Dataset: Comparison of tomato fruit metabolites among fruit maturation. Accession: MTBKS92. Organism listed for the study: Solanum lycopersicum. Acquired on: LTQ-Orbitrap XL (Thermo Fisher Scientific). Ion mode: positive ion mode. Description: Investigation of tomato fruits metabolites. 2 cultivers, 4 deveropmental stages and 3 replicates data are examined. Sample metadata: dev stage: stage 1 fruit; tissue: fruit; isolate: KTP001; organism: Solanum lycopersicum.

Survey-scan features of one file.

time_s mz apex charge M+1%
4679 199.295 5.7e4 - -
4679 111.020 5.4e4 - -
4683 184.986 3.3e4 - -
4685 199.297 3.6e4 - -
4691 327.105 3.3e4 - -
4695 235.184 8.0e4 - -
4695 199.298 3.9e4 - -
4701 199.301 4.2e4 - -
4701 327.119 3.3e4 - -
4705 540.612 6.8e4 - -
4709 235.190 3.5e4 - -
4716 235.185 9.9e4 - -
4716 378.044 3.1e4 - -
4718 235.176 1.1e5 - -
4730 235.176 8.1e4 - -
4730 235.186 4.9e4 - -
4730 376.047 3.3e4 - -
4734 327.124 3.6e4 - -
4750 199.303 4.3e4 - -
4750 327.101 3.3e4 - -
4752 327.109 3.5e4 - -
4754 810.916 2.0e5 - -
4754 811.418 8.3e4 - -
4754 535.271 4.2e4 - -
4758 235.184 9.4e4 - -
4758 199.305 5.0e4 - -
4762 327.121 5.1e4 - -
4767 199.307 5.0e4 - -
4773 327.143 3.3e4 - -
4773 327.147 3.3e4 - -
4785 235.185 1.1e5 1 18
4785 327.137 3.7e4 - -
4787 378.044 3.4e4 - -
4789 818.412 3.8e4 - -
4791 535.271 3.2e4 - -
4797 199.309 3.6e4 - -
4808 498.451 3.4e4 - -
4828 235.186 6.5e4 1 20
4828 199.310 4.6e4 - -
4830 540.947 4.3e4 - -
4832 235.176 6.6e4 - -
4844 327.130 3.6e4 - -
4847 776.232 1.0e5 1 54
4847 199.311 4.7e4 - -
4849 235.176 7.4e4 - -
4857 740.522 3.3e4 - -
4859 199.313 4.8e4 - -
4863 327.138 3.7e4 - -
4875 199.309 3.7e4 - -
4883 444.405 4.4e4 1 36
4885 235.172 3.4e4 - -
4890 235.176 5.3e4 - -
4892 540.612 5.2e4 3 85
4892 534.937 3.7e4 - -
4918 235.176 7.2e4 - -
4918 199.315 3.2e4 - -
4932 199.312 4.0e4 - -
4932 327.145 3.9e4 - -
4937 235.177 1.2e5 - -
4943 235.184 8.9e4 - -
4959 327.132 4.5e4 - -
4963 540.612 4.3e4 - -
4969 199.313 3.9e4 - -
4969 327.109 3.5e4 - -
4992 327.118 3.3e4 - -
4994 235.189 3.1e4 - -
4996 235.184 1.1e5 - -
4998 327.105 3.4e4 - -
5020 235.186 6.5e4 1 11
5020 199.314 4.0e4 - -
5020 327.142 3.4e4 - -
5034 327.123 3.1e4 - -
5053 850.251 1.6e5 1 53
5059 199.313 3.6e4 - -
5065 235.176 7.2e4 - -
5067 235.184 1.5e5 - -
5073 235.175 5.1e4 - -
5075 327.136 3.1e4 - -
5085 235.191 3.7e4 - -
5085 235.171 3.3e4 - -
5100 235.176 9.2e4 - -
5104 536.165 4.1e4 1 36
5110 378.044 3.6e4 - -
5124 235.176 7.8e4 - -
5124 199.308 4.0e4 - -
5128 199.306 3.5e4 - -
5132 327.143 3.3e4 - -
5134 104.107 7.2e4 - -
5155 235.184 1.2e5 - -
5159 199.308 3.4e4 - -
5161 760.201 3.8e4 1 44
5167 235.176 5.9e4 - -
5181 199.310 3.5e4 - -
5187 327.112 3.4e4 - -
5191 199.309 3.6e4 - -
5201 235.172 3.6e4 - -
5208 235.184 1.0e5 - -
5208 235.176 9.2e4 - -
5208 541.450 5.9e4 - -
5208 199.305 3.6e4 - -
